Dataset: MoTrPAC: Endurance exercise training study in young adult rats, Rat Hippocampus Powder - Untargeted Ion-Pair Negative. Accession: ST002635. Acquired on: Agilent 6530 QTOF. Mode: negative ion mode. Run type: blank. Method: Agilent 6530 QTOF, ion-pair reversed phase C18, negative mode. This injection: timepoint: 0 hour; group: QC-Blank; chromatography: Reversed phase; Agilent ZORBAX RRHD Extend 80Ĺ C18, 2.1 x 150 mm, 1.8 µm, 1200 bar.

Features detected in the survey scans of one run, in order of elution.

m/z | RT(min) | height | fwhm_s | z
698.093 | 2.22 | 1.5e3 | 21 | -
371.191 | 2.22 | 1.1e3 | 5 | -
687.997 | 2.22 | 1.1e3 | 18 | -
533.081 | 2.22 | 1.1e3 | 9 | -
615.087 | 2.22 | 9.6e2 | 16 | -
546.128 | 2.22 | 6.8e2 | 8 | -
506.184 | 2.24 | 1.6e3 | 5 | -
429.092 | 2.24 | 1.5e3 | 9 | -
631.957 | 2.24 | 1.4e3 | 25 | -
551.950 | 2.24 | 1.1e3 | 11 | -
687.053 | 2.24 | 9.9e2 | 10 | -
982.023 | 2.24 | 9.8e2 | 12 | -
771.986 | 2.24 | 8.0e2 | 9 | -
646.013 | 2.25 | 9.0e2 | 6 | -
553.060 | 2.25 | 8.9e2 | 11 | -
694.012 | 2.25 | 8.7e2 | 18 | -
636.968 | 2.25 | 8.6e2 | 7 | -
793.048 | 2.25 | 8.3e2 | 10 | -
955.962 | 2.25 | 7.7e2 | 7 | -
118.928 | 2.25 | 7.0e2 | 10 | -
391.966 | 2.27 | 1.0e3 | 21 | -
639.984 | 2.27 | 9.9e2 | 10 | -
578.936 | 2.27 | 9.4e2 | 9 | -
892.025 | 2.27 | 7.7e2 | 9 | -
550.952 | 2.29 | 1.5e3 | 33 | -
627.029 | 2.29 | 1.5e3 | 12 | -
698.934 | 2.29 | 1.3e3 | 10 | -
467.950 | 2.29 | 1.1e3 | 14 | -
733.932 | 2.29 | 1.0e3 | 35 | -
896.933 | 2.29 | 9.8e2 | 7 | -
675.951 | 2.29 | 9.8e2 | 8 | -
542.983 | 2.29 | 9.0e2 | 9 | -
794.045 | 2.29 | 9.0e2 | 21 | -
717.965 | 2.29 | 7.3e2 | 8 | -
529.921 | 2.30 | 1.6e3 | 13 | -
316.978 | 2.30 | 1.3e3 | 11 | -
816.926 | 2.30 | 1.3e3 | 37 | -
792.895 | 2.30 | 1.2e3 | 6 | -
634.956 | 2.30 | 1.1e3 | 13 | -
712.876 | 2.30 | 1.1e3 | 12 | -
639.972 | 2.30 | 1.0e3 | 18 | -
735.933 | 2.30 | 9.8e2 | 8 | -
518.956 | 2.30 | 9.7e2 | 8 | -
447.920 | 2.30 | 9.3e2 | 6 | -
834.902 | 2.30 | 9.2e2 | 5 | -
572.837 | 2.30 | 8.1e2 | 7 | -
540.965 | 2.30 | 8.0e2 | 6 | -
797.968 | 2.30 | 7.0e2 | 8 | -
217.854 | 2.32 | 1.6e3 | 81 | -
554.969 | 2.32 | 1.1e3 | 55 | -
640.080 | 2.32 | 1.0e3 | 20 | -
752.901 | 2.32 | 9.3e2 | 8 | -
873.977 | 2.32 | 8.0e2 | 10 | -
475.971 | 2.34 | 1.3e3 | 39 | -
464.119 | 2.34 | 1.3e3 | 20 | -
689.996 | 2.35 | 1.3e3 | 15 | -
455.996 | 2.35 | 1.2e3 | 22 | -
728.021 | 2.35 | 1.2e3 | 19 | -
676.050 | 2.35 | 1.2e3 | 21 | -
727.000 | 2.35 | 9.7e2 | 6 | -
712.045 | 2.35 | 9.4e2 | 7 | -
880.070 | 2.35 | 9.1e2 | 17 | -
687.917 | 2.35 | 8.6e2 | 7 | -
394.072 | 2.37 | 1.8e3 | 21 | -
500.091 | 2.37 | 1.7e3 | 21 | -
159.940 | 2.37 | 1.4e3 | 9 | -
711.159 | 2.37 | 1.3e3 | 17 | -
537.998 | 2.37 | 1.2e3 | 19 | -
132.924 | 2.37 | 1.2e3 | 15 | -
752.035 | 2.37 | 1.1e3 | 21 | -
722.083 | 2.37 | 1.1e3 | 9 | -
717.066 | 2.37 | 7.9e2 | 14 | -
658.079 | 2.38 | 2.0e3 | 10 | -
612.292 | 2.38 | 1.9e3 | 4 | -
470.058 | 2.38 | 1.8e3 | 10 | -
635.172 | 2.38 | 1.6e3 | 7 | -
629.154 | 2.38 | 1.6e3 | 7 | -
793.159 | 2.38 | 1.5e3 | 7 | -
792.052 | 2.38 | 1.3e3 | 19 | -
551.058 | 2.38 | 1.3e3 | 10 | -
709.046 | 2.38 | 1.2e3 | 5 | -
747.126 | 2.38 | 1.2e3 | 8 | -
812.018 | 2.38 | 1.1e3 | 20 | -
772.002 | 2.38 | 9.4e2 | 7 | -
1039.937 | 2.38 | 8.6e2 | 24 | -
628.043 | 2.38 | 8.5e2 | 7 | -
677.050 | 2.38 | 8.2e2 | 8 | -
787.995 | 2.38 | 7.3e2 | 7 | -
553.169 | 2.40 | 1.9e3 | 7 | -
693.185 | 2.40 | 1.7e3 | 7 | -
471.166 | 2.40 | 1.7e3 | 6 | -
512.041 | 2.40 | 1.6e3 | 10 | -
594.047 | 2.40 | 1.5e3 | 20 | -
371.190 | 2.40 | 1.5e3 | 8 | -
718.061 | 2.40 | 1.5e3 | 16 | -
582.095 | 2.40 | 1.4e3 | 21 | -
511.108 | 2.40 | 1.3e3 | 5 | -
530.286 | 2.40 | 1.2e3 | 6 | -
418.088 | 2.40 | 1.2e3 | 8 | -
555.971 | 2.40 | 1.2e3 | 10 | -
